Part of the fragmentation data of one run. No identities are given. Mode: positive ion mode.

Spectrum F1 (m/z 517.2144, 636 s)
{"mz_values": [499.2287, 499.1964, 481.2036, 423.1711, 423.1358, 416.1608, 377.1793, 369.0424, 363.1237, 353.0775, 349.1109, 349.0703, 341.0739, 323.1031, 323.0784, 321.0886, 309.0038, 303.0974, 301.1419, 281.1041, 281.0800, 281.0508, 267.0034, 259.0544, 247.0417, 247.0275, 215.0577, 207.0216], "intensity_values": [23, 100, 10, 4, 12, 10, 8, 5, 10, 8, 6, 15, 13, 13, 12, 75, 5, 5, 5, 7, 4, 6, 13, 6, 11, 6, 5, 11]}

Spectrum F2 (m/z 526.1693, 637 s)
{"mz_values": [526.1716, 452.1121, 376.0872, 363.0753, 351.0754, 350.0706, 317.9997, 317.1896, 309.0612, 302.0108, 298.0567, 291.0552, 291.0398, 290.0460, 287.9990, 276.9991, 275.9929, 273.0454, 257.9859, 242.0216, 234.9909, 230.0274, 216.9798, 215.9694, 199.9765, 186.9702, 185.9576, 173.9641], "intensity_values": [3, 3, 2, 23, 100, 31, 2, 3, 3, 3, 2, 5, 2, 7, 5, 5, 7, 3, 4, 5, 5, 5, 5, 3, 2, 5, 3, 4]}

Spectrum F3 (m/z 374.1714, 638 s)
{"mz_values": [358.0692, 357.0952, 357.0681, 356.1845, 356.1130, 356.0692, 287.0592, 284.0486, 283.0538, 275.0933, 270.9779, 270.0020, 269.0002, 268.0024, 267.0027, 256.1081, 226.0042, 225.1251, 198.0649, 197.1334, 174.0499, 73.0474], "intensity_values": [100, 3, 3, 3, 6, 7, 3, 5, 2, 3, 2, 36, 17, 13, 2, 21, 6, 4, 9, 3, 2, 4]}

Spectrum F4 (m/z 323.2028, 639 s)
{"mz_values": [323.2037, 305.2523, 305.1402, 305.1150, 305.0914, 305.0762, 302.1927, 279.1527, 277.0697, 273.1634, 265.0858, 262.1401, 262.1300, 245.1440, 235.0172, 227.1354, 217.0489, 215.0767, 206.1458, 202.1089, 197.1209, 193.1387, 165.1069, 145.0525, 143.0937, 133.0792, 124.1144, 123.1191], "intensity_values": [100, 6, 4, 6, 9, 6, 7, 4, 4, 25, 7, 10, 6, 13, 4, 19, 5, 5, 6, 14, 8, 54, 4, 4, 11, 4, 4, 5]}

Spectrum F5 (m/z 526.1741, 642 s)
{"mz_values": [526.1772, 406.1251, 376.0842, 363.0767, 351.0734, 350.0688, 332.0579, 309.0653, 291.0529, 290.0451, 289.0009, 287.9940, 277.0035, 275.9952, 272.0360, 233.9828, 230.0232, 216.9798, 215.9724, 186.9689, 173.9599], "intensity_values": [3, 3, 3, 21, 100, 26, 3, 2, 9, 4, 2, 4, 5, 6, 2, 2, 6, 5, 3, 3, 2]}

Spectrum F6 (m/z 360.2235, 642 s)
{"mz_values": [360.2229, 342.2001, 342.1507, 332.1790, 324.0130, 319.0518, 314.0556, 307.1758, 299.0653, 286.0665, 272.2626, 262.1096, 254.0101, 253.9951, 229.1169, 227.9874, 219.1253, 215.1356, 201.1149, 177.1105, 175.0991, 157.0797, 133.0862, 131.0684, 117.0892, 113.0598, 89.0588, 87.0435], "intensity_values": [21, 6, 4, 9, 4, 7, 14, 100, 7, 3, 13, 9, 4, 4, 4, 6, 71, 7, 12, 3, 15, 6, 5, 35, 6, 3, 3, 34]}

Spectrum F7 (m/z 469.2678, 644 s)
{"mz_values": [451.2183, 451.1913, 451.1724, 423.1896, 423.1193, 395.2056, 371.2089, 323.0848, 321.1236, 309.1350, 243.1358, 243.0615, 227.1399, 225.1239, 197.1290, 86.0976], "intensity_values": [4, 2, 7, 4, 4, 3, 2, 3, 3, 4, 70, 4, 100, 63, 39, 3]}

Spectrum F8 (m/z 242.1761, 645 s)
{"mz_values": [242.1727, 240.1706, 224.1192, 224.1013, 224.0833, 212.1664, 208.8123, 202.1070, 197.1381, 196.0372, 171.1413, 171.1247, 153.1213, 145.0546, 143.1011, 123.1206, 113.1328, 85.0656, 57.0733], "intensity_values": [100, 19, 9, 14, 23, 4, 44, 59, 4, 17, 4, 20, 8, 7, 11, 37, 3, 28, 9]}

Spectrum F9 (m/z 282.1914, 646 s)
{"mz_values": [282.2189, 282.1924, 282.1359, 282.1123, 282.0945, 282.0540], "intensity_values": [12, 9, 5, 14, 5, 100]}

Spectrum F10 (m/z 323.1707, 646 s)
{"mz_values": [323.1707, 305.1604, 305.1088, 305.0885, 305.0780, 281.9453, 273.1616, 262.1325, 259.0463, 249.1076, 244.1280, 235.1693, 217.1133, 202.1159, 199.1005, 193.1383, 187.1028, 174.0709, 173.0839, 164.0990, 161.0516, 151.0950, 145.0430, 143.0935, 131.0710, 111.0437, 87.0460, 83.0483], "intensity_values": [100, 3, 7, 6, 13, 5, 19, 4, 4, 6, 4, 9, 3, 8, 7, 16, 6, 4, 5, 4, 4, 3, 3, 4, 18, 12, 9, 3]}

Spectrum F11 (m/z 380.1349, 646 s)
{"mz_values": [380.1317, 362.1835, 362.1294, 362.1057, 359.6821, 339.0903, 339.0624, 334.1338, 334.1067, 321.0837, 320.1187, 319.1009, 293.0774, 293.0508, 292.1130, 282.1135, 282.0898, 276.0912, 268.0953, 268.0681, 254.1066, 248.0972, 237.0073, 236.0914, 227.1604, 227.1328, 120.0438, 95.0503], "intensity_values": [55, 6, 100, 34, 8, 6, 49, 6, 8, 7, 11, 6, 5, 9, 16, 7, 14, 9, 5, 14, 51, 3, 5, 35, 3, 6, 3, 9]}

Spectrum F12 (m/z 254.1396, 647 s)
{"mz_values": [237.1311, 180.0865, 163.0602, 145.0494, 127.0369, 85.0290], "intensity_values": [3, 4, 100, 31, 6, 6]}

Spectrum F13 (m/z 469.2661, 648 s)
{"mz_values": [469.2724, 309.1395, 243.1338, 227.1391, 225.1255, 197.1310, 181.1316, 132.1048], "intensity_values": [6, 3, 41, 100, 15, 27, 2, 3]}

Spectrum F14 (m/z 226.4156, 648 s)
{"mz_values": [210.0301, 209.0668, 208.1386, 208.1233, 198.1344, 185.1261, 183.0780, 182.0781, 170.0617, 169.0655, 169.0550, 98.9738], "intensity_values": [59, 79, 76, 30, 45, 100, 65, 18, 27, 19, 27, 27]}

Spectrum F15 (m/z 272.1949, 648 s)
{"mz_values": [254.1611, 254.1339, 254.1026, 254.0885, 254.0424, 242.0902, 231.0239, 230.2272, 230.2162, 228.1294, 227.1444, 227.1313, 227.0482, 226.1137, 226.0999, 173.0137, 104.0762, 88.0771], "intensity_values": [15, 46, 15, 25, 10, 20, 19, 22, 10, 19, 100, 25, 19, 10, 14, 45, 10, 3]}

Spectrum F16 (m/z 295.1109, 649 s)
{"mz_values": [295.1150, 277.1488, 277.1324, 277.1072, 277.0744, 267.0313, 263.2510, 260.1117, 251.1199, 249.1271, 249.1134, 249.0368, 247.1109, 231.1151, 227.1412, 221.0747, 207.1667, 207.0327, 203.1292, 203.0980], "intensity_values": [70, 5, 3, 3, 8, 4, 3, 3, 4, 8, 3, 6, 50, 100, 2, 2, 4, 4, 3, 6]}

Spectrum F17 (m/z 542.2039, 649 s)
{"mz_values": [542.2015, 524.1905, 506.1846, 468.1226, 463.1328, 450.1180, 366.1155, 365.1094, 280.0531, 241.9987], "intensity_values": [3, 16, 100, 4, 11, 46, 2, 2, 3, 3]}

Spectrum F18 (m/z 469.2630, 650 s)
{"mz_values": [309.1251, 243.1331, 227.1396, 225.1228, 197.1301, 132.1060, 129.0688], "intensity_values": [3, 55, 100, 14, 31, 5, 4]}

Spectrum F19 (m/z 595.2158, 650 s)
{"mz_values": [577.2234, 549.2188, 549.1962, 537.2620, 537.2414, 537.2150, 511.1929, 511.1760, 509.1658, 508.2038, 507.1871, 503.1822, 387.0958, 369.0834, 357.0754, 349.0807, 329.1179, 329.1028, 328.0701, 323.0600, 311.0935, 285.0605, 284.0667, 283.0541, 269.0003, 256.1065, 228.1465, 227.1405], "intensity_values": [7, 6, 14, 6, 5, 5, 5, 4, 6, 12, 10, 8, 12, 100, 6, 7, 6, 7, 4, 4, 78, 9, 5, 12, 6, 12, 9, 46]}

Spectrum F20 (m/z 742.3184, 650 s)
{"mz_values": [516.1864, 456.1472, 442.1382, 424.0929, 401.1047, 383.0996, 370.0831, 366.0879, 358.0862, 354.1228, 353.0819, 352.0679, 341.0804, 340.0730, 296.0036, 290.0594, 260.0362, 242.0222, 230.0222, 215.9685], "intensity_values": [6, 4, 3, 4, 6, 8, 34, 13, 4, 6, 81, 4, 82, 100, 4, 2, 4, 3, 8, 3]}

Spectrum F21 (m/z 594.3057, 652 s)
{"mz_values": [576.2110, 548.1915, 525.2198, 525.1898, 509.1933, 508.1906, 507.1885, 502.1928, 424.1242, 368.1643, 368.0958, 368.0715, 367.6688, 367.0880, 356.0758, 355.0692, 350.0760, 349.0755, 327.0646, 326.0670, 299.0550, 283.0621, 282.0556, 281.0434, 267.0270, 255.0976, 228.1431, 227.1392], "intensity_values": [7, 23, 5, 3, 43, 4, 43, 14, 4, 15, 5, 11, 3, 5, 6, 6, 4, 4, 29, 4, 4, 51, 3, 13, 6, 7, 7, 100]}

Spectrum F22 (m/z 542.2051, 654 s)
{"mz_values": [542.2054, 524.1979, 506.1867, 478.1886, 468.1338, 463.1331, 450.1224, 366.1133, 365.1080, 241.9994], "intensity_values": [3, 22, 100, 2, 5, 13, 44, 2, 2, 3]}

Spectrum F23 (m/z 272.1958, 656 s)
{"mz_values": [272.1990, 255.1260, 254.1545, 254.1423, 254.0971, 230.2238, 227.1630, 227.1405, 226.1134, 196.1016, 192.1338, 173.0200, 172.1294, 155.0849], "intensity_values": [28, 9, 3, 12, 9, 4, 4, 100, 14, 3, 5, 15, 5, 9]}

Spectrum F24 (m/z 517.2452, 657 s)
{"mz_values": [517.2438, 499.2447, 499.1774, 497.2397, 481.0324, 480.9966, 479.2596, 479.2204, 477.2391, 471.1988, 435.0107, 434.9822, 428.1128, 309.1294, 293.0605, 291.1331, 291.1074, 291.0550, 273.0995, 227.1393, 209.1290, 199.1430, 181.1337], "intensity_values": [100, 20, 1, 31, 1, 1, 1, 1, 2, 1, 1, 1, 1, 1, 1, 1, 6, 2, 1, 24, 1, 1, 2]}

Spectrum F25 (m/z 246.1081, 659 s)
{"mz_values": [246.1117, 228.1374, 228.0859, 228.0671, 227.1427, 200.1192, 182.0999, 181.0906, 153.0846, 86.0981, 81.0349], "intensity_values": [85, 3, 9, 20, 13, 18, 25, 5, 6, 3, 100]}

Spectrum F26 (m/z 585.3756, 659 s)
{"mz_values": [585.3817, 583.4933, 510.2131, 509.2494, 509.2206, 492.2293, 491.2210, 485.3842, 485.3627, 474.2357, 474.2058, 473.2075, 467.3513, 402.2121, 385.2731, 359.6872, 359.1817, 302.2019, 284.1929, 284.1745, 283.0966, 265.0881, 246.1122, 228.1415, 227.1385, 202.1045, 181.1357, 102.0926], "intensity_values": [100, 1, 1, 1, 1, 5, 30, 1, 1, 1, 2, 20, 1, 3, 4, 7, 16, 1, 4, 1, 2, 5, 3, 1, 28, 3, 1, 1]}

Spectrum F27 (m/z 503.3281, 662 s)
{"mz_values": [503.3263, 467.3526, 403.2433, 367.2596, 302.1962, 281.0502, 277.1223, 259.1069, 231.1156, 227.1409, 166.1624, 120.0549], "intensity_values": [46, 100, 2, 6, 2, 4, 14, 23, 11, 5, 3, 2]}

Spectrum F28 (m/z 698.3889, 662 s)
{"mz_values": [491.2394, 491.2143, 474.2317, 474.1978, 473.2329, 473.2106, 473.1896, 473.1201, 472.1493, 472.1017, 455.2788, 359.6786, 359.1813, 265.0811, 229.1616, 229.1413, 228.1442, 227.1645, 227.1388], "intensity_values": [11, 20, 4, 4, 6, 20, 8, 4, 6, 4, 3, 15, 35, 13, 3, 22, 54, 5, 100]}

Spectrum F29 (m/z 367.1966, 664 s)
{"mz_values": [367.1971, 349.1775, 349.1077, 349.0793, 326.0603, 323.1707, 305.1583, 283.0022, 282.0280, 280.0591, 279.1514, 261.1255, 243.1260, 227.1414, 223.9902, 217.1126, 199.0961, 195.9942, 195.1213, 173.0826, 155.0705, 151.0974, 133.0883, 131.0708, 111.0462, 89.0617, 87.0457, 69.0334], "intensity_values": [100, 4, 4, 5, 77, 9, 3, 3, 5, 4, 6, 5, 6, 5, 4, 4, 9, 3, 6, 10, 10, 4, 10, 5, 9, 8, 7, 3]}

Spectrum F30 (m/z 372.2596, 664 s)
{"mz_values": [372.2620, 356.0733, 331.0632, 327.2038, 326.0576, 283.1779, 282.0514, 268.0016, 267.0001, 239.1475, 221.1391, 177.1119, 133.0861, 89.0606, 73.0477], "intensity_values": [42, 52, 2, 100, 13, 4, 2, 22, 10, 3, 3, 12, 18, 5, 3]}

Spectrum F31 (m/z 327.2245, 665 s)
{"mz_values": [309.1948, 283.1740, 281.0591, 265.1651, 239.1492, 221.1376, 195.1234, 177.1127, 133.0859, 89.0602], "intensity_values": [2, 15, 2, 2, 13, 11, 3, 45, 100, 54]}

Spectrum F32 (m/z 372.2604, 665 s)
{"mz_values": [372.2613, 356.0743, 355.0677, 331.0657, 327.2048, 326.0571, 283.1750, 282.0508, 269.9778, 268.0004, 266.9997, 239.1516, 221.1386, 177.1119, 133.0854, 89.0592, 73.0475], "intensity_values": [42, 69, 3, 3, 100, 14, 4, 4, 2, 29, 11, 3, 4, 12, 17, 7, 4]}

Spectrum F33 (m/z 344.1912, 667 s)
{"mz_values": [327.2036, 283.1764, 239.1491, 221.1390, 177.1125, 133.0858, 89.0602], "intensity_values": [100, 5, 3, 4, 13, 24, 10]}

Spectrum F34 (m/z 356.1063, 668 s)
{"mz_values": [341.0156, 338.1901, 338.1488, 338.1243, 338.0977, 338.0739, 338.0266, 321.0818, 316.0680, 311.1729, 311.1540, 303.0624, 300.0659, 298.0658, 297.9854, 293.1648, 292.0429, 282.0536, 281.0581, 280.0525, 268.0029, 266.9990, 264.0302, 249.1776, 237.0146, 227.1365, 132.0995, 73.0487], "intensity_values": [8, 6, 17, 16, 6, 12, 8, 6, 16, 9, 7, 8, 7, 100, 6, 12, 11, 33, 9, 11, 98, 47, 6, 7, 7, 6, 7, 11]}

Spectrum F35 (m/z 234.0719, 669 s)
{"mz_values": [219.0039, 217.1744, 217.1090, 216.0700, 216.0523, 207.0019, 206.0891, 199.1725, 199.1006, 192.9768, 192.0087, 190.0009, 188.9847, 188.0690, 188.0152, 175.9776, 173.0808, 172.0753, 160.9903, 160.9539, 160.0205, 158.9723, 158.0001, 146.9730, 142.9498, 129.1280, 116.9591, 111.1151], "intensity_values": [4, 4, 15, 4, 6, 6, 4, 5, 9, 6, 5, 3, 100, 4, 28, 6, 4, 4, 8, 16, 8, 35, 6, 10, 4, 8, 4, 7]}

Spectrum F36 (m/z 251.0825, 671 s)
{"mz_values": [251.0833, 233.1987, 233.1807, 233.1452, 233.1310, 233.1111, 233.0895, 233.0446, 223.1468, 223.0526, 209.1275, 207.0627, 205.0641, 205.0429, 202.1112, 195.1064, 177.0632, 177.0496, 167.1129, 167.0637, 166.0275, 163.0758, 149.0226, 145.0446, 139.0379, 121.0280, 120.0599, 116.0177], "intensity_values": [100, 5, 3, 14, 3, 4, 7, 9, 5, 15, 3, 3, 6, 9, 4, 6, 7, 9, 3, 3, 9, 3, 28, 3, 92, 24, 4, 6]}

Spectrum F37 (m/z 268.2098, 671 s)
{"mz_values": [268.2058, 251.1470, 250.1104, 250.0615, 240.1443, 240.1202, 232.1023, 229.0985, 227.1446, 227.1348, 227.0009, 223.1546, 222.0867, 222.0729, 210.0855, 205.1527, 196.1043, 194.1139, 180.0880, 179.9839, 165.1082, 163.0601, 147.1017, 145.0482, 136.0618, 127.0438, 120.0809, 85.0292], "intensity_values": [100, 16, 14, 15, 4, 10, 2, 6, 24, 4, 4, 52, 6, 4, 2, 7, 3, 7, 7, 12, 5, 31, 16, 33, 22, 13, 1, 1]}

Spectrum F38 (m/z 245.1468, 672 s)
{"mz_values": [227.1430, 227.1238, 227.0909, 227.0741, 217.1615, 217.0845, 204.0290, 204.0112, 199.1342, 199.0709, 197.1291, 186.9953, 181.0985, 169.0847, 158.9838, 158.9749, 158.0018, 157.1252, 157.0988, 153.0619, 145.9599, 141.9586, 132.1023, 129.1028, 118.0884, 97.1032, 86.0963, 59.0521], "intensity_values": [9, 5, 6, 3, 4, 2, 3, 7, 5, 3, 3, 3, 100, 4, 3, 3, 6, 3, 23, 3, 4, 3, 19, 4, 3, 3, 7, 2]}

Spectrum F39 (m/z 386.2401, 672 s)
{"mz_values": [341.1822, 340.0877, 323.1664, 323.1536, 296.1241, 295.1847, 295.1708, 282.0507, 281.0384, 235.1007, 208.0352, 207.1206, 191.1004, 177.1106, 147.0664, 133.0873, 103.0395, 87.0379], "intensity_values": [100, 6, 5, 5, 17, 6, 17, 15, 13, 3, 4, 7, 5, 11, 7, 11, 5, 2]}

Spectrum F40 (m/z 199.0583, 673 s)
{"mz_values": [199.0596, 181.1014, 181.0899, 181.0524, 181.0168, 171.0790, 169.0845, 167.0435, 157.9759, 155.0684, 140.0462, 139.0965, 125.0557, 111.1165, 71.0501, 69.0712], "intensity_values": [37, 3, 3, 3, 3, 3, 3, 5, 4, 31, 32, 3, 2, 100, 5, 18]}

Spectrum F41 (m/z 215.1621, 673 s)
{"mz_values": [215.1603, 197.0780, 197.0339, 183.0508, 179.1160, 168.9481, 167.0836, 157.1000, 157.0320, 155.1074, 143.1081, 142.0044, 141.0384, 127.1116, 127.0237, 109.1013, 89.0588, 71.0499], "intensity_values": [49, 5, 3, 4, 3, 4, 2, 23, 9, 2, 10, 6, 2, 100, 7, 20, 4, 6]}

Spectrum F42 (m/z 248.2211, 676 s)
{"mz_values": [248.2218, 213.1147, 202.1004, 195.1048, 189.9907, 189.0240, 150.0484, 149.0942, 106.0858, 57.0722], "intensity_values": [100, 1, 2, 5, 2, 2, 1, 1, 23, 1]}

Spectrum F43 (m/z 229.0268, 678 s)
{"mz_values": [229.0279, 211.0636, 211.0234, 201.1345, 201.0667, 187.9850, 183.1035, 183.0218, 181.0982, 169.1135, 165.0367, 153.9950, 127.0660], "intensity_values": [40, 7, 14, 2, 9, 4, 6, 100, 37, 4, 2, 37, 4]}

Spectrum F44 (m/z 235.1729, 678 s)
{"mz_values": [235.1765, 217.1958, 217.0117, 191.1812, 189.0717, 189.0490, 179.1101, 177.1627, 175.1481, 175.0728, 168.1836, 159.9739, 149.0530, 147.1159, 133.1024, 123.0434, 121.0972, 86.0964], "intensity_values": [100, 26, 3, 2, 1, 3, 4, 3, 4, 2, 2, 1, 2, 4, 1, 1, 2, 7]}

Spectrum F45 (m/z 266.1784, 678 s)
{"mz_values": [248.1244, 248.0983, 248.0667, 220.1523, 220.1176, 202.1090, 177.9928, 177.9795, 159.9857, 155.1762, 143.1324, 131.9843, 131.9484, 123.1125, 116.9622, 102.0884], "intensity_values": [37, 73, 18, 27, 84, 38, 100, 24, 53, 29, 54, 40, 33, 26, 13, 36]}

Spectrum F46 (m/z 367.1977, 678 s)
{"mz_values": [367.2005, 349.1897, 349.0898, 261.1295, 261.1056, 199.1086, 194.0816, 175.1001, 173.0738, 155.0755, 151.1071, 151.0951, 133.0918, 133.0850, 111.0472, 111.0386, 89.0598, 69.0317], "intensity_values": [100, 9, 11, 1, 11, 12, 1, 4, 3, 10, 6, 2, 3, 1, 9, 2, 3, 1]}

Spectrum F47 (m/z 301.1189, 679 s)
{"mz_values": [301.1167, 285.0478, 283.1079, 253.0957, 243.1370, 239.0879, 211.0883, 197.1348, 142.1219], "intensity_values": [35, 3, 100, 3, 3, 5, 3, 3, 12]}

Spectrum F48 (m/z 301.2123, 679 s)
{"mz_values": [301.2126, 283.1095, 265.1034, 243.1377, 239.0836, 211.0893, 197.1291, 142.1218], "intensity_values": [9, 100, 3, 3, 5, 3, 3, 13]}

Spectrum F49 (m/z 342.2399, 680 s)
{"mz_values": [325.9849, 324.1763, 324.0404, 296.0760, 296.0493, 279.1450, 229.1911, 229.1622, 229.1463, 227.1802, 209.9840, 199.1815, 197.9686, 171.1844, 116.0719, 86.0980, 70.0664], "intensity_values": [5, 12, 3, 3, 3, 11, 3, 11, 8, 65, 2, 100, 4, 2, 33, 16, 8]}

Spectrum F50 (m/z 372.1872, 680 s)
{"mz_values": [356.0734, 355.1588, 355.0746, 340.0381, 286.0065, 282.0549, 269.9805, 268.0007, 267.0017, 143.0687, 73.0471], "intensity_values": [100, 4, 3, 3, 2, 4, 3, 42, 15, 2, 6]}

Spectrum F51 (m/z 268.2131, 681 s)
{"mz_values": [268.2103, 251.1454, 250.1386, 250.1151, 227.1419, 223.1562, 222.1663, 222.0914, 204.0907, 202.0987, 168.1383, 151.0765, 136.0647, 136.0568, 133.0898, 123.1215], "intensity_values": [57, 10, 10, 10, 3, 100, 40, 16, 24, 12, 3, 5, 43, 6, 7, 24]}

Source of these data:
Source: Aspergillus sydowii
Mass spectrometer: TripleTOF 5600
Preparation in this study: Cell-free supernatant lyophilized, extracted with cold acetone, resuspended in water:acetonitrile 95:5. Phenyl-Hexyl nanoLC, TripleTOF 5600+ ESI positive, data-dependent acquisition.
Treatment: 5.13 M NaCl
Time: 4 days
Strain: EXF-12860
Material: culture supernatant
Method: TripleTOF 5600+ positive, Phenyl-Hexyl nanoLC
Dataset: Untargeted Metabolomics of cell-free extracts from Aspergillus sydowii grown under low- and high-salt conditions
